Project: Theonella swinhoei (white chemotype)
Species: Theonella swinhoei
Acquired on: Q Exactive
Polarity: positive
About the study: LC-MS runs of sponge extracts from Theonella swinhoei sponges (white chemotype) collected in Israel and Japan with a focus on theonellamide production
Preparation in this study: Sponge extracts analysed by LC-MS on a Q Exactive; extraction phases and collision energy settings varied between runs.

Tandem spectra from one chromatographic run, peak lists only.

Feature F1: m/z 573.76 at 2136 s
top [above 50% of base peak] | 125.000 133.086 169.026
high [20-50%] | 151.015 175.133 177.112 213.052 257.078 299.062 301.104
mid [5-20%] | 120.038 142.051 157.123 195.042 233.175 345.133 382.233 468.384

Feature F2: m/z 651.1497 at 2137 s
top [above 50% of base peak] | 171.138 175.133 199.169
high [20-50%] | 151.016 157.122 169.026 233.175 299.062 632.549
mid [5-20%] | 172.141 176.136 177.112 200.173 227.200 300.061 307.263 456.441 633.552

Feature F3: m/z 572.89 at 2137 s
top [above 50% of base peak] | 125.000 133.086 169.026
high [20-50%] | 151.016 175.133 177.112 213.052 227.200 257.079 299.061 382.233
mid [5-20%] | 120.038 142.051 157.122 195.042 298.213 301.104 468.383

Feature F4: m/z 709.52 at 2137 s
top [above 50% of base peak] | 175.133 299.062
high [20-50%] | 157.122 233.175 300.062 301.060 307.263
mid [5-20%] | 176.137 177.112 227.200 264.065 281.051 285.009 355.070 359.029 362.138 428.389 530.225

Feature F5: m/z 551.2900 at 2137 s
top [above 50% of base peak] | 533.279
high [20-50%] | 534.283
mid [5-20%] | 119.086 125.000 133.086 169.026 213.052 535.281 551.290
low [below 5%] | 117.091 151.015 257.078 299.061 301.105

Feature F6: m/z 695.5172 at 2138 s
top [above 50% of base peak] | 283.263
high [20-50%] | 175.133
mid [5-20%] | 157.122 227.200 233.175 299.062 525.177 581.242
low [below 5%] | 159.138 169.026 171.138 199.169 291.216 307.263 447.293 505.333 621.420 676.569

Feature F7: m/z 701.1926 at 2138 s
top [above 50% of base peak] | 175.133 227.201 299.061
high [20-50%] | 157.123 233.175 264.065 283.263 284.267 300.062 307.263 362.139
mid [5-20%] | 173.072 202.093 228.204 285.010 285.269 301.060 304.097

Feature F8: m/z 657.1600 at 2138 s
top [above 50% of base peak] | 175.133 227.200 299.061 582.247
high [20-50%] | 157.122 233.175 267.122 300.063 307.263 323.185 525.182 526.183 581.243 583.249
mid [5-20%] | 219.175 228.204 259.169 301.060

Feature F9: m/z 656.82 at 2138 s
top [above 50% of base peak] | 175.133 227.200 299.062 525.180 581.243 582.246
high [20-50%] | 157.122 233.175 267.122 300.062 323.185 393.087 526.184 583.247
mid [5-20%] | 259.169 301.059 307.263 337.023

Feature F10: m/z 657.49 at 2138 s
top [above 50% of base peak] | 175.133 227.200 299.061 582.246
high [20-50%] | 157.122 233.175 267.122 300.063 323.185 526.186
mid [5-20%] | 219.174 228.205 259.169 301.060 307.262 415.173 525.181 583.250

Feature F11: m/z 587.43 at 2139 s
top [above 50% of base peak] | 125.000 133.086 151.016 169.026 299.062
high [20-50%] | 175.133 177.112 195.042 213.052 227.201 228.204 307.263
mid [5-20%] | 142.051 157.122 257.078 300.062 301.061 585.395

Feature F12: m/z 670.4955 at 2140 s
top [above 50% of base peak] | 171.138 175.133 199.169 227.200
high [20-50%] | 157.122 233.175 283.264 299.061
mid [5-20%] | 151.016 159.138 169.026 172.141 176.136 200.173 291.216
low [below 5%] | 234.178 251.185 367.270

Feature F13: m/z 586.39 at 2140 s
top [above 50% of base peak] | 227.201
high [20-50%] | 125.000 133.086 151.016 169.026 299.062
mid [5-20%] | 142.051 157.122 175.133 177.112 195.042 213.053 228.204 257.078 300.062 301.105 307.263
low [below 5%] | 362.138

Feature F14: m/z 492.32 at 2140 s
top [above 50% of base peak] | 363.172
high [20-50%] | 307.109 364.175
mid [5-20%] | 117.091 125.000 133.086 251.046 308.113 419.235
low [below 5%] | 115.076 169.026 255.232 365.178 420.238

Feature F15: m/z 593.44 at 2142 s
top [above 50% of base peak] | 125.000 133.086 151.015 169.026
high [20-50%] | 142.051 175.133 177.112 195.042 213.052 257.078 285.010 299.062 355.068 473.182
mid [5-20%] | 157.122 233.175 239.095 301.104

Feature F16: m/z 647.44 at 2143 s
top [above 50% of base peak] | 151.015 169.026 175.133 299.061
high [20-50%] | 142.051 157.122 177.112 195.042 213.053 257.077 300.062 301.105 307.262
mid [5-20%] | 233.174 285.009 301.060 345.131 547.231

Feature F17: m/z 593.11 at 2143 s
top [above 50% of base peak] | 125.000 133.086 151.015 169.026 299.061
high [20-50%] | 142.051 157.122 175.133 177.112 195.042 213.052 257.079 285.009 355.069 473.183
mid [5-20%] | 233.175 239.095 286.009

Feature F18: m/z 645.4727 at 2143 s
top [above 50% of base peak] | 151.016 169.026 175.133 299.061
high [20-50%] | 142.051 157.122 177.112 195.042 213.052 257.078 300.062 301.105 307.262
mid [5-20%] | 164.064 233.175 285.009 301.059 345.131

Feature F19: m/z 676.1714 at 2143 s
top [above 50% of base peak] | 175.133 233.175
high [20-50%] | 157.122 267.123 299.062 323.184
mid [5-20%] | 151.015 159.138 176.137 251.185 285.010 291.216 300.062 307.262 367.268 415.175 425.309 527.300

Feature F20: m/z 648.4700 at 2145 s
top [above 50% of base peak] | 151.016 169.026 299.062
high [20-50%] | 142.051 175.133 177.112 195.042 213.052 257.078 300.062 301.104 307.263 632.545
mid [5-20%] | 157.122 164.064 285.009 301.060 345.131

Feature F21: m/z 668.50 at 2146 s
top [above 50% of base peak] | 171.138 199.169
high [20-50%] | 283.263
mid [5-20%] | 157.122 172.141 175.133 200.173 233.175 299.061
low [below 5%] | 151.015 169.026 227.200 359.028

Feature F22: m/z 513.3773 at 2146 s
top [above 50% of base peak] | 175.133
high [20-50%] | 157.122 169.026 213.052 233.174 257.078 301.104
mid [5-20%] | 159.138 171.138 176.136 177.112 184.074 227.200 299.062 304.095 345.130 362.139 389.157

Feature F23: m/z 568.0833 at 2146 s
top [above 50% of base peak] | 227.200
high [20-50%] | 133.086 175.133 299.062 340.321
mid [5-20%] | 125.000 157.122 228.204 233.174 255.232 283.263 300.063 341.324 407.817 425.827 426.828 443.837 481.816

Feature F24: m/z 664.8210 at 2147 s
top [above 50% of base peak] | 175.133 299.062
high [20-50%] | 157.122 233.175 300.061 359.030
mid [5-20%] | 149.024 159.137 184.074 281.051 283.030 283.264 285.009 301.057 307.262 309.228 355.068 530.224

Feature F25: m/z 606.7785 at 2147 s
top [above 50% of base peak] | 133.086 169.026 171.138 199.169 299.062
high [20-50%] | 151.015 175.133 307.263 588.521
mid [5-20%] | 157.122 177.113 200.173 213.052 227.200 257.079 300.061 456.443 589.521

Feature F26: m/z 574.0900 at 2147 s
top [above 50% of base peak] | 125.000 133.086 151.016 169.026
high [20-50%] | 142.051 195.042 213.052 257.078
mid [5-20%] | 120.038 151.056 157.123 164.064 175.133 177.112 299.061 301.104 345.131 389.158

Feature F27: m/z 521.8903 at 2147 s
top [above 50% of base peak] | 184.073 227.200
high [20-50%] | 169.026 175.133 269.247 299.061 300.062 301.059 359.028 407.817 425.827 481.816
mid [5-20%] | 157.122 199.169 233.175 257.078 360.028 443.839

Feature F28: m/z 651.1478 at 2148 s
top [above 50% of base peak] | 171.138 199.169 283.263
high [20-50%] | 175.133
mid [5-20%] | 151.015 157.122 169.026 172.141 200.172 233.175 299.061 632.546
low [below 5%] | 177.112 227.201 300.063 307.263

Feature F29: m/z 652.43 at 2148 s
top [above 50% of base peak] | 171.138 199.169 283.263 581.243
high [20-50%] | 175.133 525.180
mid [5-20%] | 151.016 157.122 169.026 172.141 200.173 233.175 284.266 299.062 393.086 469.117 637.306 650.557

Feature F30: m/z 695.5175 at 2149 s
top [above 50% of base peak] | 175.133 283.263
high [20-50%] | 157.122 233.175
mid [5-20%] | 159.137 173.118 176.136 234.178 251.185 291.216 299.062 307.262 367.269 525.180 563.376 581.244 621.417
low [below 5%] | 679.457

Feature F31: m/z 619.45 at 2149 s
top [above 50% of base peak] | 133.086 239.107
high [20-50%] | 151.016 169.026 175.133 299.062
mid [5-20%] | 135.081 157.122 177.112 213.052 233.174 240.110 281.153 295.169 300.062 301.059 307.263 401.287

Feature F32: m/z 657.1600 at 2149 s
top [above 50% of base peak] | 175.133 227.201 299.061 582.246
high [20-50%] | 157.122 233.175 267.123 283.263 284.266 300.062 323.185 525.180 526.183 581.243 583.248
mid [5-20%] | 228.204 301.060 307.263

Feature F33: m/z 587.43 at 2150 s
top [above 50% of base peak] | 125.000 133.086 151.016 169.026 227.201 228.204 299.062
high [20-50%] | 157.123 175.133 177.112 213.052 256.263 257.078 300.063 307.262
mid [5-20%] | 195.041 199.169 264.065

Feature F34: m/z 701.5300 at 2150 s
top [above 50% of base peak] | 175.133 299.061
high [20-50%] | 157.122 227.201 233.175
mid [5-20%] | 159.138 228.203 264.065 283.263 284.268 285.008 300.062 301.059 304.096 305.103 307.263 362.140 621.418

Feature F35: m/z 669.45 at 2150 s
top [above 50% of base peak] | 171.138 199.169 283.263
mid [5-20%] | 157.122 172.141 175.133 200.173 233.175 284.266
low [below 5%] | 299.062

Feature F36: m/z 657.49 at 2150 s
top [above 50% of base peak] | 175.133 227.201 299.062 582.246
high [20-50%] | 157.122 233.175 267.123 283.263 284.267 300.062 323.185 526.184
mid [5-20%] | 228.204 259.170 285.008 301.060 307.262 583.249

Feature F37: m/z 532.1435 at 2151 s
top [above 50% of base peak] | 175.133
high [20-50%] | 157.122 233.175 362.139 515.241 530.406
mid [5-20%] | 177.089 203.093 227.201 231.113 264.065 299.061 304.097 307.262 363.144 426.799 502.424 516.246

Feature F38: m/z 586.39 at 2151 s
top [above 50% of base peak] | 227.201
high [20-50%] | 125.000 133.086 299.061
mid [5-20%] | 142.051 151.015 157.122 169.026 175.133 177.113 213.052 228.204 233.175 256.263 257.078 300.062 307.263
low [below 5%] | 195.041

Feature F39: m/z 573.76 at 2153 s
top [above 50% of base peak] | 125.000 133.086 151.016 169.026
high [20-50%] | 142.051 175.133 177.112 195.042 213.052 257.078 299.063
mid [5-20%] | 120.038 157.123 164.064 227.201 233.174 256.262 301.106

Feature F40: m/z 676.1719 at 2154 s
top [above 50% of base peak] | 175.133 267.122 299.062
high [20-50%] | 157.122 233.175 300.063 323.185 415.176
mid [5-20%] | 151.016 227.201 285.009 301.059 307.264 311.295 324.188 355.070 527.302 674.452

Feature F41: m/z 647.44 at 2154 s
top [above 50% of base peak] | 151.015 169.026 175.133 299.061
high [20-50%] | 142.051 157.122 164.064 177.112 195.041 213.052 257.079 300.063 301.105 307.262
mid [5-20%] | 149.024 233.174 301.059 345.130

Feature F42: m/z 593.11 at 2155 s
top [above 50% of base peak] | 125.000 133.086 151.016 169.026 285.009 299.062
high [20-50%] | 142.051 175.133 177.112 195.042 213.053 257.078 355.069 473.183
mid [5-20%] | 157.123 300.062 301.104 474.185

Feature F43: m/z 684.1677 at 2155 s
top [above 50% of base peak] | 175.133
high [20-50%] | 157.123 233.174 299.061
mid [5-20%] | 149.023 151.016 169.026 177.112 255.232 283.262 285.008 300.063 301.059 307.264 355.069 359.029 360.030
low [below 5%] | 256.264

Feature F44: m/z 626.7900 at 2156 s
top [above 50% of base peak] | 171.138 199.169 227.200
high [20-50%] | 133.086 151.016 169.026 299.061
mid [5-20%] | 142.051 157.122 172.141 175.133 177.112 195.041 200.173 213.052 257.079 283.263 301.104

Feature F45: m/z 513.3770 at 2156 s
top [above 50% of base peak] | 256.263
high [20-50%] | 169.026 175.133 257.267
mid [5-20%] | 151.015 157.122 177.112 213.052 233.174 257.079 301.104 345.131 389.158 415.246 433.183
low [below 5%] | 171.138 275.088 477.209

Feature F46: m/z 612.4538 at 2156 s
top [above 50% of base peak] | 227.201 299.062
high [20-50%] | 133.086 149.023 157.122 175.133 285.009
mid [5-20%] | 133.065 228.204 233.174 239.094 286.010 300.062 301.060 311.167 355.069 356.070 357.203

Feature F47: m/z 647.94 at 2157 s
top [above 50% of base peak] | 151.016 169.026 177.112 299.061
high [20-50%] | 142.051 149.023 157.122 164.064 175.134 195.042 213.052 257.078 301.105 307.264
mid [5-20%] | 239.067 300.061 301.059 345.129

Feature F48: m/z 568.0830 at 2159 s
top [above 50% of base peak] | 227.201
high [20-50%] | 133.086 175.133 256.263 299.062
mid [5-20%] | 125.000 157.122 228.204 233.175 255.231 283.263 300.062 340.321 407.817 425.827 426.829 443.839 481.816

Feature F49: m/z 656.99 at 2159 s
top [above 50% of base peak] | 175.133 227.201 283.263 284.266 299.062 581.243 582.246
high [20-50%] | 157.122 233.175 267.123 285.270 300.062 323.185 525.180 526.184
mid [5-20%] | 228.204 307.264 583.250

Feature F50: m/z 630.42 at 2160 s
top [above 50% of base peak] | 151.016 227.201 299.062
high [20-50%] | 133.086 149.023 157.122 169.026 175.133 228.204 233.175
mid [5-20%] | 142.051 177.112 195.042 213.053 257.078 285.009 300.062 355.069

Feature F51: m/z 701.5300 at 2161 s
top [above 50% of base peak] | 175.133
high [20-50%] | 157.122 227.201 233.174 299.061
mid [5-20%] | 159.138 173.118 283.262 291.217 300.063 307.258 355.069 369.183
low [below 5%] | 176.137 251.184 285.010 370.188 640.299

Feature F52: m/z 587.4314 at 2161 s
top [above 50% of base peak] | 125.000 133.086 256.263 299.062
high [20-50%] | 151.016 169.026 175.133 227.201 228.204 257.267 300.062
mid [5-20%] | 149.023 157.122 177.112 213.052 257.078 307.262 575.037

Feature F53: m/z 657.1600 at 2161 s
top [above 50% of base peak] | 175.133 227.201 283.263 284.266 299.062 582.247
high [20-50%] | 157.122 233.175 267.123 285.269 300.062 323.185 525.181 526.184 581.243
mid [5-20%] | 301.060 307.264 583.250

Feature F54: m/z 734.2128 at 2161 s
top [above 50% of base peak] | 175.133 299.062
high [20-50%] | 157.122 233.175 285.009 300.062
mid [5-20%] | 169.026 177.112 184.074 227.200 264.065 281.050 283.028 301.060 307.263 355.070 359.027 455.400

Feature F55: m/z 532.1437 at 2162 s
top [above 50% of base peak] | 175.133
high [20-50%] | 157.122 233.175 515.244
mid [5-20%] | 169.026 176.137 234.178 256.263 264.064 278.245 291.217 299.062 304.096 309.227 362.139 426.795 516.247 530.407

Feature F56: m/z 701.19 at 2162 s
top [above 50% of base peak] | 175.133
high [20-50%] | 157.122 227.200 233.174 283.264 299.062
mid [5-20%] | 159.138 284.266 285.008 291.216 300.062 301.058 307.263 362.137 369.182 543.193 571.225 627.283

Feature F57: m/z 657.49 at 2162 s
top [above 50% of base peak] | 175.133 227.201 299.062 582.247
high [20-50%] | 157.123 233.175 267.123 283.263 284.266 285.269 300.062 323.185 526.184
mid [5-20%] | 228.204 285.009 301.059 307.263 583.250

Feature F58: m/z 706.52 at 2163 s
top [above 50% of base peak] | 169.026 175.133 299.062
high [20-50%] | 157.123 213.053 233.175 285.009 300.062 355.070 359.028
mid [5-20%] | 176.136 177.113 257.078 299.029 301.059 307.262 362.137 428.389

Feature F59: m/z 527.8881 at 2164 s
top [above 50% of base peak] | 169.026 175.133
high [20-50%] | 151.016 177.112 195.041 213.053 227.201 233.175 257.078 301.104 345.131
mid [5-20%] | 157.123 255.233 256.262 304.098 363.142 389.158 433.180

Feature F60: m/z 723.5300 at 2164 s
top [above 50% of base peak] | 309.279
high [20-50%] | 175.133 299.062 310.282
mid [5-20%] | 157.122 233.175 300.062 704.604
low [below 5%] | 176.137 285.009 301.060 307.262 355.069 563.376 679.459 705.607
